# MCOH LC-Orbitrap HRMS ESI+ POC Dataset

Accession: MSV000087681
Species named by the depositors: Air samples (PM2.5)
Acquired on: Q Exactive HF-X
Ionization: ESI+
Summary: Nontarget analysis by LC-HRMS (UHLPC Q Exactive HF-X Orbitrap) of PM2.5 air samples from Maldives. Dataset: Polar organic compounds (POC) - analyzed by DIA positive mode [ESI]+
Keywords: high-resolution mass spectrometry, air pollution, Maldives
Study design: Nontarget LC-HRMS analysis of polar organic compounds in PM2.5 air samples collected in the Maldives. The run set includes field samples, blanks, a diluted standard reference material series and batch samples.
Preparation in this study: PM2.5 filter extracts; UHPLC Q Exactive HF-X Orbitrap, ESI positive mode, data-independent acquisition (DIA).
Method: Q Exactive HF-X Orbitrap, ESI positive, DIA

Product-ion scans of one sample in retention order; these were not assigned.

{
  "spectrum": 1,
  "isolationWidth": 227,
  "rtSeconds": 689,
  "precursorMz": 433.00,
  "moz": [55.0546,57.0702,59.0607,82.0727,83.0567,83.0931,100.0792,100.1156,101.1179,111.0442,182.1542,209.1650,210.1491,213.1782,227.1756,337.2124,343.3070,369.2385],
  "h": [100,5,5,13,11,27,12,87,6,15,17,6,25,7,14,6,12,5]
}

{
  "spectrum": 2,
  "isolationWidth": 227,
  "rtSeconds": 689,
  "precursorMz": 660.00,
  "moz": [55.0546,83.0931,100.0792,100.1156,101.1178,110.0602,111.0442,112.0758,127.0867,128.0707,139.0867,140.0707,182.1541,183.1575,209.1650,210.1490,211.1526,226.1916],
  "h": [11,15,6,100,6,4,12,3,3,13,7,6,50,6,22,34,5,6]
}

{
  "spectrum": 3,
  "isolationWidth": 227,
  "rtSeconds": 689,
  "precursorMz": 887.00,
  "moz": [87.0502,89.0659,91.0596,96.9253,100.1157,112.8959,128.9537,164.9210,182.1544,209.1653,210.1493,679.5128,786.4864,792.5971,793.0984,793.6000,830.5120,831.5154],
  "h": [51,53,31,22,78,41,35,32,30,70,100,20,18,81,74,35,49,23]
}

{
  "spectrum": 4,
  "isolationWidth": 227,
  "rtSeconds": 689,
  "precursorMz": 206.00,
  "moz": [53.0390,55.0546,59.0607,65.0388,67.0544,79.0591,81.0773,83.0931,91.0595,93.0742,95.0536,95.0900,100.0792,100.1156,101.1179,105.0712,107.0505,107.0869],
  "h": [5,21,8,9,7,7,7,9,11,5,9,5,8,100,7,5,5,5]
}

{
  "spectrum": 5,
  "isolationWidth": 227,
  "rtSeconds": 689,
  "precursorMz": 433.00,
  "moz": [55.0546,57.0702,59.0607,82.0727,83.0567,83.0931,98.0999,100.0792,100.1156,101.1179,111.0442,182.1542,210.1491,213.1782,227.1756,242.1750,337.2121,343.3070],
  "h": [100,5,5,12,11,29,6,11,87,6,15,20,27,7,14,6,5,12]
}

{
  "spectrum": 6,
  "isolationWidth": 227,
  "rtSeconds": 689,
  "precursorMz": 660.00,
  "moz": [55.0546,83.0931,100.0792,100.1156,101.1179,110.0602,111.0442,112.0758,127.0867,128.0707,139.0867,140.0707,182.1542,183.1575,209.1651,210.1490,211.1525,226.1916],
  "h": [10,15,6,100,7,4,12,4,3,13,7,6,51,5,22,34,5,6]
}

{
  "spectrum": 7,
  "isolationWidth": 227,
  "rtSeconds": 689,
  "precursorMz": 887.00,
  "moz": [87.0502,89.0659,91.0596,96.9253,100.1157,112.8959,128.9537,164.9209,182.1543,209.1653,210.1493,679.5134,792.5969,793.0986,793.6002,810.3777,830.5122,831.5157],
  "h": [57,57,38,25,65,45,37,33,24,70,100,23,69,62,33,18,68,28]
}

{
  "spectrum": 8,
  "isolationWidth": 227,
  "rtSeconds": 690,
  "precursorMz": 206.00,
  "moz": [53.0390,55.0546,59.0495,59.0607,65.0388,67.0544,79.0591,81.0773,83.0931,91.0595,93.0743,95.0536,95.0900,100.0793,100.1156,101.1179,105.0712,115.0544],
  "h": [6,22,5,9,9,7,8,7,9,13,5,9,5,5,100,6,6,5]
}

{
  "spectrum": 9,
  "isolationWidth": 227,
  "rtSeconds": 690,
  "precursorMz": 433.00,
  "moz": [55.0546,57.0702,82.0726,83.0568,83.0931,100.0792,100.1156,101.1179,111.0442,182.1543,209.1651,210.1491,213.1783,227.1757,242.1753,337.2126,343.3069,369.2386],
  "h": [100,6,13,12,28,12,92,6,14,18,6,27,6,13,7,6,11,6]
}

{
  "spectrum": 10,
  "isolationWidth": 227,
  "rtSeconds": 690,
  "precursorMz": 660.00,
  "moz": [55.0546,83.0931,100.0792,100.1156,101.1178,110.0602,111.0442,112.0758,127.0867,128.0707,139.0867,140.0707,182.1542,183.1575,209.1651,210.1490,211.1525,226.1916],
  "h": [11,14,6,100,7,4,13,4,3,13,7,6,50,6,22,33,4,6]
}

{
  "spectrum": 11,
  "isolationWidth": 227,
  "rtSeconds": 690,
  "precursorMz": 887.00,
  "moz": [87.0502,89.0659,91.0596,96.9253,100.1157,112.8959,114.8933,128.9537,164.9209,182.1544,209.1653,210.1493,679.5128,792.5970,793.0985,793.6004,830.5123,831.5160],
  "h": [70,71,46,32,64,57,23,48,43,28,69,100,24,54,50,25,93,43]
}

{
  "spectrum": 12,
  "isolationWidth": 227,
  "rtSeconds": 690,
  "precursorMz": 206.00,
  "moz": [53.0390,55.0546,59.0495,59.0607,65.0388,67.0544,79.0591,81.0773,83.0931,91.0595,93.0742,95.0536,95.0900,100.1156,101.1179,105.0712,115.0544,121.0285],
  "h": [5,22,4,8,9,7,7,7,10,13,4,10,5,100,6,5,5,5]
}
